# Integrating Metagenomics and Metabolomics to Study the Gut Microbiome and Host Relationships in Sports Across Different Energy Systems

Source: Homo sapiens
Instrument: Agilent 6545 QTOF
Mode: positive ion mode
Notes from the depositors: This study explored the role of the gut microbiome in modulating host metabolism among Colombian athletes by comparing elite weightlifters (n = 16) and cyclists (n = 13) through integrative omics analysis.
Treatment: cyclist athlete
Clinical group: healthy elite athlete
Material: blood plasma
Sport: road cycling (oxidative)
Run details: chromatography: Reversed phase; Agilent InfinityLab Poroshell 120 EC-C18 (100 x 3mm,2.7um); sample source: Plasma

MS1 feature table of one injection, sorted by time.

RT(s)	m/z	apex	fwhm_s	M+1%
709	632.313	1.5e3	5	-
709	221.117	1.3e3	7	-
709	660.241	1.2e3	4	-
710	240.269	3.6e3	6	-
711	316.285	3.9e3	4	-
711	572.439	2.7e3	6	37
711	78.997	2.6e3	20	-
711	87.936	1.5e3	27	-
711	106.086	1.4e3	6	-
711	132.102	1.4e3	11	-
712	592.338	5.9e3	4	25
712	581.308	5.1e3	6	29
712	528.411	3.5e3	8	-
712	430.371	1.9e3	5	-
712	251.128	1.2e3	12	-
713	135.044	5.8e3	11	-
713	484.385	3.4e3	6	26
713	161.096	2.1e3	8	-
713	333.147	1.7e3	4	-
713	440.359	1.7e3	11	-
713	140.068	1.7e3	15	-
713	335.278	1.5e3	5	-
713	423.333	1.3e3	10	-
714	88.932	2.6e3	22	-
714	379.305	1.9e3	6	-
714	298.365	1.5e3	8	-
714	93.955	1.3e3	13	-
715	149.023	5.7e3	11	-
715	338.342	5.5e3	18	-
715	279.232	1.6e3	9	-
715	228.270	1.4e3	14	-
715	396.334	1.3e3	9	-
716	118.967	1.3e3	13	-
717	283.264	7.3e3	5	24
717	447.346	1.9e3	5	-
718	219.174	2.4e3	5	-
718	90.948	2.3e3	20	-
718	785.651	1.7e3	42	-
718	440.314	1.5e3	4	-
718	790.571	1.2e3	33	-
719	502.290	4.7e3	4	-
719	462.298	2.6e3	5	-
719	309.279	1.9e3	5	-
719	536.229	1.6e3	4	-
719	308.295	1.6e3	4	-
719	579.226	1.5e3	4	-
720	207.175	2.3e3	11	-
720	669.204	2.2e3	7	-
720	644.458	2.0e3	6	-
720	600.432	1.5e3	19	-
720	117.935	1.3e3	21	-
721	644.263	4.9e3	11	31
721	611.245	4.8e3	11	30
721	660.306	3.1e3	4	-
721	627.261	2.4e3	9	54
721	632.311	1.7e3	5	-
721	831.334	1.5e3	9	-
722	572.371	6.7e3	5	-
722	485.265	5.5e3	8	25
722	689.261	3.3e3	12	36
722	604.271	2.2e3	9	-
722	959.650	2.0e3	4	-
722	660.237	1.4e3	10	-
722	714.344	1.3e3	7	-
722	505.389	1.1e3	11	-
723	564.324	7.5e3	8	37
723	125.000	6.0e3	6	-
723	1017.690	4.5e3	6	67
723	1025.687	3.8e3	5	85
723	624.281	2.9e3	6	40
723	581.274	2.1e3	5	-
723	559.804	2.1e3	7	-
723	775.012	1.8e3	4	-
723	593.277	1.4e3	7	-
723	1028.671	1.4e3	4	-
723	314.029	1.4e3	4	-
723	501.238	1.4e3	6	-
724	550.316	8.4e3	5	76
724	809.487	6.9e3	4	132
724	548.813	6.9e3	5	-
724	578.277	6.1e3	6	61
724	1087.669	5.7e3	6	77
724	867.359	5.5e3	6	43
724	541.329	4.8e3	5	85
724	576.276	4.5e3	6	37
724	794.015	4.2e3	5	121
724	639.434	4.0e3	5	-
724	802.004	3.8e3	4	-
724	606.309	3.7e3	9	28
724	590.331	3.7e3	6	47
724	258.110	3.7e3	5	-
724	617.279	3.6e3	7	55
724	533.340	3.2e3	6	94
724	805.009	3.0e3	4	106
724	1050.665	2.7e3	4	-
724	240.099	2.7e3	6	-
724	820.476	2.2e3	4	117
724	821.979	2.1e3	4	69
724	166.063	2.0e3	6	-
724	1042.679	1.4e3	4	-
724	548.316	1.4e3	9	-
724	521.336	1.3e3	10	-
724	809.352	1.2e3	7	-
724	644.290	1.2e3	6	-
725	1034.689	3.7e3	4	122
725	889.339	1.9e3	8	-
725	369.352	1.4e3	46	-
725	796.585	1.3e3	13	-
726	277.180	2.9e3	4	-
726	605.279	2.8e3	10	-
726	642.301	2.4e3	9	-
726	612.322	1.3e3	8	-
726	614.250	1.3e3	11	-
727	660.306	3.7e3	5	-
727	679.230	2.5e3	5	-
727	836.616	1.2e3	23	-
728	105.034	5.1e3	11	-
728	428.374	4.3e3	5	43
728	476.373	2.3e3	3	-
728	227.201	1.5e3	20	-
728	768.555	1.4e3	10	-
729	433.178	2.4e3	4	-
729	140.068	1.4e3	18	-
730	119.086	2.6e3	7	-
730	414.359	2.0e3	6	-
731	530.325	3.9e3	4	-
731	365.136	3.1e3	7	-
732	445.295	7.8e3	5	27
732	163.076	5.8e3	11	-
732	421.233	5.3e3	4	-
732	299.162	5.2e3	5	-
732	77.039	2.8e3	19	-
733	309.279	1.3e3	4	-
734	398.363	8.0e3	5	33
734	117.935	1.3e3	18	-
734	521.345	1.2e3	7	-
735	594.353	3.4e3	5	-
735	394.329	1.4e3	7	-
736	532.338	7.4e3	6	-
736	548.311	1.9e3	5	-
736	271.264	1.8e3	22	-
736	609.276	1.2e3	6	-
736	112.099	1.2e3	15	-
737	416.374	4.1e3	6	34
737	62.929	1.6e3	8	-
737	534.292	1.4e3	8	-
738	539.246	1.2e3	10	-
738	780.589	1.1e3	6	-
740	452.374	5.6e3	3	-
740	414.358	2.1e3	6	-
740	796.583	1.2e3	19	-
741	358.369	6.8e3	5	33
741	395.277	1.8e3	4	-
741	468.308	1.8e3	4	-
741	458.348	1.4e3	10	-
742	309.327	4.8e3	5	-
742	385.379	3.3e3	4	-
743	101.060	7.5e3	5	-
743	111.044	5.3e3	5	-
743	398.363	5.1e3	6	23
743	281.173	4.9e3	5	-
743	83.049	3.1e3	4	-
743	129.055	2.3e3	7	-
743	55.055	1.5e3	7	-
744	464.314	5.6e3	5	43
744	369.385	4.2e3	6	31
744	440.410	2.5e3	6	-
744	544.388	1.9e3	5	80
744	568.428	1.4e3	40	-
744	185.117	1.2e3	14	-
744	165.054	1.2e3	33	-
745	530.358	4.5e3	6	37
746	548.312	3.4e3	6	-
746	374.363	2.2e3	4	-
746	522.876	2.1e3	4	-
746	491.849	2.1e3	6	88
746	632.264	1.8e3	4	-
746	889.529	1.2e3	35	89
747	104.107	7.1e3	6	-
747	500.361	4.1e3	5	36
747	822.537	1.3e3	31	-
748	223.064	8.2e3	5	-
748	570.354	6.0e3	4	40
748	459.180	3.0e3	7	-
748	341.267	2.4e3	6	-
748	259.112	1.9e3	5	-
749	478.347	4.8e3	7	40
749	319.285	3.4e3	7	-
749	443.206	3.3e3	6	28
749	421.225	3.1e3	6	-
749	469.835	3.0e3	7	56
750	447.822	3.9e3	5	50
750	572.452	2.0e3	4	-
751	456.335	3.0e3	6	65
751	894.638	1.7e3	6	-
751	222.113	1.5e3	8	-
751	118.098	1.5e3	37	-
752	425.809	3.9e3	5	50
752	850.610	3.8e3	5	40
752	273.185	2.6e3	5	-
